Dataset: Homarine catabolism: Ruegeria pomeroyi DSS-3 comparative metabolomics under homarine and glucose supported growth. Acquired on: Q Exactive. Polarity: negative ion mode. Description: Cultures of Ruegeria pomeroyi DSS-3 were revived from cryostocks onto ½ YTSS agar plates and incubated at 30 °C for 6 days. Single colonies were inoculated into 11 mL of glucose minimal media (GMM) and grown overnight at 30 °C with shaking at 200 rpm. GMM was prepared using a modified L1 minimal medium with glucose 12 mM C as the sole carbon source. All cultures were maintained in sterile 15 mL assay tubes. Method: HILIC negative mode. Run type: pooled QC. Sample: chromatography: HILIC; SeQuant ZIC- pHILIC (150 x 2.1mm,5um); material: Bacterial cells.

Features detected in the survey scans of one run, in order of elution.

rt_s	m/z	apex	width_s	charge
736	187.0619	8.1e4	20	-
736	160.0507	5.7e4	16	-
736	165.0773	4.4e4	17	-
737	323.0288	5.3e4	11	-
737	99.0075	5.1e4	11	-
738	61.0021	1.4e5	10	-
738	61.0265	5.5e4	10	-
739	192.9974	7.4e4	8	-
739	202.0728	5.8e4	16	-
739	78.9177	4.8e4	15	-
739	89.0132	4.1e4	17	-
740	166.9954	8.8e4	10	-
740	170.0090	7.9e4	9	-
740	139.0504	4.7e4	7	-
741	61.0166	1.9e5	11	-
741	167.9964	9.6e4	10	-
742	121.0509	2.6e5	6	-
742	122.0348	1.4e5	45	-
742	172.0621	6.9e4	15	-
742	318.9798	6.8e4	7	-
742	146.0350	6.2e4	9	-
742	116.0243	4.6e4	9	-
743	199.1699	5.6e4	19	-
744	152.0456	5.5e4	26	-
744	195.0292	4.9e4	10	-
744	61.0053	4.4e4	10	-
745	163.0240	7.1e4	12	-
745	69.0082	6.3e4	9	-
745	117.0909	5.8e4	76	-
745	210.9135	3.8e4	19	-
746	177.0398	5.1e4	15	-
747	233.0777	4.0e4	6	-
748	336.8986	3.8e4	7	-
749	275.1250	3.2e5	9	-
749	102.0548	1.3e5	17	-
749	297.1069	4.6e4	10	-
749	115.0057	4.6e4	24	-
749	218.9630	4.5e4	11	-
749	61.0260	4.4e4	7	-
750	78.9177	4.8e4	17	-
750	194.9963	3.8e4	9	-
752	133.0132	4.0e5	17	-
752	61.0165	2.5e5	4	-
752	210.0590	6.5e4	29	-
753	72.0079	5.7e4	23	-
754	161.0083	5.5e4	8	-
754	129.0294	4.4e4	7	-
754	193.0348	4.2e4	24	-
755	300.9041	7.0e4	12	-
755	172.0621	5.6e4	5	-
755	133.0397	5.3e4	5	-
755	185.0822	4.7e4	21	-
755	103.9977	3.7e4	12	-
756	195.9387	4.5e4	8	-
756	322.8861	3.9e4	19	-
759	473.0823	5.5e4	14	-
759	391.1058	3.9e4	8	-
760	399.1544	7.2e4	12	-
760	185.0028	5.7e4	7	-
760	374.1278	5.7e4	9	-
760	108.9951	4.9e4	11	-
760	134.0462	4.8e4	34	-
760	181.0135	4.8e4	7	-
760	391.1229	4.4e4	11	-
761	416.1448	2.5e5	14	-
761	481.0957	7.2e4	12	-
761	96.0554	6.6e4	11	-
761	119.0603	5.6e4	8	-
761	157.0113	4.3e4	33	-
762	389.1260	1.4e5	13	-
762	355.1536	9.5e4	12	-
762	61.0038	6.2e4	16	-
762	165.0773	5.7e4	31	-
762	140.9850	5.2e4	18	-
762	116.0342	4.7e4	22	-
762	415.1415	4.3e4	8	-
763	121.0284	1.9e5	13	-
763	190.0728	9.0e4	19	-
763	175.0241	8.5e4	12	-
763	67.0289	7.4e4	58	-
763	146.0350	6.0e4	7	-
763	61.0048	4.2e4	18	-
763	184.0621	3.9e4	13	-
764	375.1311	2.8e5	13	-
764	397.1129	4.7e4	12	-
765	103.0025	2.2e5	13	-
765	222.9145	4.0e4	19	-
766	149.0459	8.5e4	30	-
766	133.0590	6.2e4	70	-
766	94.0286	5.8e4	20	-
766	156.0557	5.2e4	7	-
766	225.0889	4.9e4	7	-
767	136.0505	2.2e5	21	-
767	122.0348	1.3e5	9	-
767	163.0240	5.4e4	12	-
767	61.0263	4.8e4	32	-
768	61.0174	1.3e5	7	-
768	160.0620	3.9e4	13	-
769	61.0164	2.4e5	4	-
770	89.0232	9.9e4	15	-
771	95.9750	5.1e4	23	-
771	146.0544	4.4e4	11	-
771	336.8986	4.3e4	18	-
772	148.0506	2.5e5	15	-
772	71.0126	8.1e4	23	-
772	135.0554	4.7e4	23	-
772	226.9102	4.2e4	26	-
773	95.0238	1.5e5	12	-
773	107.0432	1.4e5	49	-
773	93.0082	1.0e5	10	-
773	177.0774	1.0e5	17	-
773	173.0824	8.4e4	7	-
773	108.0555	7.1e4	48	-
773	113.0345	6.9e4	18	-
773	69.0081	6.6e4	7	-
773	89.0133	6.3e4	6	-
773	84.0191	5.4e4	37	-
773	200.0936	5.3e4	24	-
773	80.9156	5.2e4	60	-
773	161.0824	4.8e4	29	-
773	191.0932	4.6e4	14	-
773	94.0034	4.3e4	13	-
773	82.0479	4.0e4	15	-
774	234.9322	1.2e5	54	-
774	135.0174	6.9e4	10	-
774	72.9919	5.5e4	12	-
775	139.9745	4.1e4	22	-
776	61.0162	2.0e5	4	-
776	259.0225	6.3e4	14	-
776	156.9541	4.9e4	69	-
777	132.8668	4.6e4	28	-
778	152.9854	3.1e5	9	-
778	66.0085	2.3e5	19	-
779	426.0224	5.7e4	21	-
779	112.0140	3.9e4	24	-
779	61.0087	3.7e4	8	-
780	482.1023	1.1e5	15	-
781	80.0106	9.1e4	25	-
782	122.0349	2.2e5	30	-
782	140.0455	8.2e4	20	-
782	119.0239	6.3e4	25	-
782	108.0385	5.6e4	19	-
782	76.9868	5.4e4	14	-
782	116.0342	5.2e4	12	-
784	116.9274	2.5e5	30	-
784	286.9122	3.7e4	9	-
785	100.9844	1.9e5	134	-
786	138.0663	1.6e5	5	-
786	135.0554	6.5e4	15	-
786	210.0781	4.8e4	36	-
786	201.0776	4.6e4	17	-
786	119.0603	4.2e4	15	-
787	210.9134	4.0e4	30	-
788	221.1544	4.6e4	27	-
789	250.9063	3.9e4	9	-
789	115.0057	3.8e4	21	-
790	133.0397	1.0e5	16	-
790	152.0457	7.2e4	18	-
790	166.0614	6.2e4	28	-
792	289.0332	5.5e4	11	-
792	195.9388	3.8e4	13	-
792	188.9387	1.0e5	61	-
792	110.0429	8.0e4	17	-
792	354.8662	4.5e4	41	-
793	61.0164	1.7e5	17	-
793	166.9565	7.8e4	58	-
793	144.9745	6.7e4	66	-
794	222.9146	6.4e4	44	-
794	256.9142	4.3e4	10	-
795	121.0396	1.2e5	30	-
795	123.0188	6.8e4	31	-
795	164.0457	5.9e4	99	-
795	135.0666	5.8e4	11	-
795	84.0191	4.8e4	7	-
795	61.0088	4.1e4	10	-
797	61.0019	1.3e5	4	-
797	117.0909	4.8e4	39	-
797	61.0270	4.2e4	12	-
798	162.9592	1.9e5	57	-
798	228.9316	1.1e5	55	-
798	126.0297	4.7e4	11	-
798	71.0126	4.1e4	11	-
799	122.9664	1.1e5	66	-
799	316.8788	4.3e4	29	-
799	294.9038	5.2e4	27	-
802	92.0242	3.0e5	20	-
802	69.0081	9.1e4	18	-
802	76.0027	5.5e4	10	-
803	82.0479	4.1e4	10	-
804	235.1212	7.3e4	18	-
804	226.9112	4.4e4	36	-
804	82.9597	4.9e4	6	-
804	119.0239	4.8e4	7	-
804	78.9176	4.4e4	18	-
804	94.0034	4.4e4	8	-
805	90.9701	2.7e5	139	-
805	244.9057	5.2e4	56	-
807	84.0191	4.9e4	20	-
807	473.2829	4.4e4	29	-
809	183.0136	4.7e4	13	-
810	216.9214	5.7e4	32	-
810	322.8862	5.6e4	57	-
810	61.0167	2.1e5	10	-
810	204.9127	7.5e4	33	-
810	103.9977	6.7e4	62	-
812	90.0085	1.2e5	4	-
812	200.9858	1.1e5	10	-
812	202.0728	6.7e4	33	-
812	61.0041	6.5e4	27	-
812	127.0502	5.6e4	56	-
812	156.0558	5.2e4	11	-
812	120.0192	5.0e4	30	-
812	184.0621	3.9e4	14	-
813	367.0357	3.6e5	13	-
813	187.0618	6.7e4	15	-
813	61.0258	5.8e4	57	-
815	122.0348	1.8e5	12	-
815	66.0085	1.4e5	6	-
815	134.0713	6.6e4	10	-
815	69.0081	6.2e4	7	-
815	61.0046	6.0e4	20	-
815	228.0697	4.7e4	9	-
815	135.0302	4.5e4	20	-
815	123.0188	4.5e4	25	-
815	225.0889	4.0e4	11	-
817	116.9584	5.3e4	33	-
818	259.0224	2.5e5	13	-
818	99.0552	3.9e4	9	-
819	171.1382	6.4e4	26	-
819	61.0092	3.9e4	18	-
819	84.0272	3.7e4	5	-
820	275.0886	6.7e4	11	-
820	71.0126	4.3e4	8	-
821	129.0294	4.9e4	71	-
824	84.9895	4.1e4	69	-
825	67.0289	5.3e4	19	-
825	140.0455	4.4e4	20	-
826	505.9887	6.5e4	17	-
826	221.1543	3.9e4	17	-
827	224.9059	5.1e4	11	-
828	168.9628	9.9e4	12	-
828	200.0936	5.9e4	8	-
828	225.0892	4.8e4	6	-
829	236.9117	6.3e4	10	-
829	274.8968	6.0e4	11	-
829	338.0664	5.0e4	7	-
830	158.9337	9.9e4	12	-
830	260.8734	7.9e4	7	-
831	137.0346	1.0e5	8	-
831	116.0243	7.8e4	25	-
831	173.0460	7.2e4	17	-
831	201.0776	6.6e4	27	-
831	150.0299	6.1e4	6	-
831	210.0782	5.8e4	9	-
831	166.0613	5.3e4	11	-
831	161.0824	4.9e4	7	-
831	139.0502	4.9e4	6	-
831	183.0670	4.6e4	9	-
831	85.0394	3.9e4	6	-
831	184.0622	3.9e4	15	-
832	116.9274	2.8e5	36	-
832	194.9053	2.3e5	15	-
832	149.0083	1.8e5	10	-
832	95.9749	6.5e4	4	-
832	358.8410	5.6e4	7	-
832	80.9156	4.8e4	11	-
833	336.8588	1.8e5	10	-
833	348.9026	1.2e5	9	-
833	69.0082	6.7e4	10	-
833	184.9849	6.4e4	4	-
834	78.9578	7.5e4	16	-
834	254.9110	7.1e4	6	-
834	253.9142	6.2e4	5	-
834	98.9655	6.0e4	11	-
834	89.0132	5.1e4	25	-
834	164.0820	4.4e4	31	-
835	175.9363	1.4e5	9	-
835	218.9048	1.0e5	7	-
835	238.8911	9.7e4	11	-
835	232.8831	7.8e4	10	-
835	156.9259	7.3e4	9	-
835	492.8792	6.8e4	9	-
836	61.0165	1.5e5	10	-
836	409.0012	1.2e5	13	-
836	528.9505	1.0e5	10	-
836	226.9127	6.6e4	9	-
836	72.0079	5.3e4	67	-
836	176.9330	1.6e5	9	-
836	165.0773	5.1e4	36	-
837	61.9981	1.3e5	17	-
839	121.0284	1.0e5	38	-
839	284.2677	6.4e4	14	-
840	142.9722	3.5e5	9	-
840	171.0668	2.3e5	10	-
840	667.0650	2.0e5	10	-
840	97.9787	1.6e5	9	-
840	90.0085	1.5e5	9	-
840	184.0067	1.1e5	14	-
841	305.0687	2.6e5	9	-
841	142.9806	8.9e4	5	-
843	238.9445	2.7e5	6	-
843	82.0398	3.7e5	3	-
843	120.0556	3.3e5	68	-
843	66.0085	3.2e5	6	-
843	107.0240	3.0e5	5	-
843	150.0664	2.8e5	6	-
843	95.0239	2.7e5	6	-
843	123.0552	2.7e5	3	-
843	105.0445	2.7e5	3	-
843	175.0617	2.4e5	5	-
843	124.0505	2.2e5	9	-
843	65.9973	2.1e5	9	-
845	709.1126	2.5e5	8	-
845	96.7119	1.8e5	5	-
846	91.0209	3.0e5	19	-
847	61.1153	2.8e5	22	-
848	236.8835	3.5e5	18	-
848	226.9127	3.1e5	8	-
848	143.1067	2.2e5	8	-
848	123.8335	2.0e5	8	-
849	93.0334	3.5e5	59	-
849	100.9589	2.7e5	12	-
849	115.0753	2.6e5	231	-
850	65.0133	3.7e5	5	-
850	226.9094	2.6e5	12	-
850	74.0235	1.9e5	21	-
851	134.0349	2.6e5	7	-
851	96.8698	2.3e5	10	-
852	73.0283	2.7e5	33	-
852	61.0359	2.3e5	11	-
853	117.0182	2.8e5	9	-
853	97.0472	2.2e5	5	-
856	61.0164	2.9e5	16	-
857	84.0079	1.7e5	7	-
858	154.9647	2.2e5	8	-
858	205.1593	1.1e5	14	-
859	61.0169	2.4e5	7	-
859	147.0666	1.7e5	9	-
859	138.0663	1.4e5	5	-
859	144.0557	1.2e5	12	-
860	171.0668	2.7e5	4	-
860	122.0349	2.6e5	14	-
860	157.0510	1.9e5	4	-
860	162.0665	1.5e5	8	-
860	149.0459	1.2e5	3	-
860	189.0775	1.2e5	6	-
860	146.0714	9.6e4	14	-
860	190.0729	6.5e4	12	-
860	185.0827	5.5e4	9	-
860	119.0604	5.4e4	20	-
862	176.9328	1.5e5	6	-
862	409.0010	1.4e5	10	-
862	264.9425	1.4e5	4	-
862	175.9362	1.0e5	6	-
862	528.9510	8.9e4	7	-
862	100.9449	7.4e4	36	-
862	232.8832	5.9e4	9	-
862	456.8082	5.3e4	10	-
863	252.9147	3.6e5	7	-
863	348.9027	7.4e4	10	-
863	149.0082	6.8e4	12	-
863	492.8798	5.2e4	7	-
864	96.9684	3.3e5	181	-
864	111.0076	2.2e5	7	-
864	336.8588	1.5e5	11	-
864	271.9250	6.4e4	9	-
864	123.9010	5.3e4	8	-
864	184.9849	4.4e4	8	-
865	78.9578	1.7e5	15	-
865	166.9743	1.3e5	8	-
865	238.8912	1.1e5	14	-
865	244.9524	7.6e4	5	-
865	262.9533	5.3e4	7	-
865	272.9221	5.3e4	7	-
865	108.0385	4.9e4	15	-
865	95.9749	4.8e4	7	-
866	98.9478	1.8e5	105	-
866	110.0237	5.2e4	13	-
866	358.8409	4.1e4	8	-
867	80.9156	3.8e4	46	-
868	61.0169	2.6e5	3	-
868	133.0132	1.3e5	25	-
868	61.0366	4.1e4	14	-
868	162.0777	3.7e4	12	-
871	98.9654	6.2e4	30	-
871	174.9461	4.4e4	99	-
871	112.0392	3.8e4	11	-
873	146.0450	6.1e4	27	-
873	78.9656	5.8e4	125	-
875	61.0164	1.8e5	6	-
875	274.8969	4.8e4	50	-
876	173.9567	2.2e5	137	-
876	314.8891	3.9e4	56	-
878	158.9337	1.3e5	30	-
879	189.0398	1.4e5	12	-
879	173.0084	8.9e4	12	-
881	214.0806	1.1e5	32	-
881	235.9533	6.6e4	31	-
881	129.0183	4.6e4	23	-
882	117.0909	4.0e4	20	-
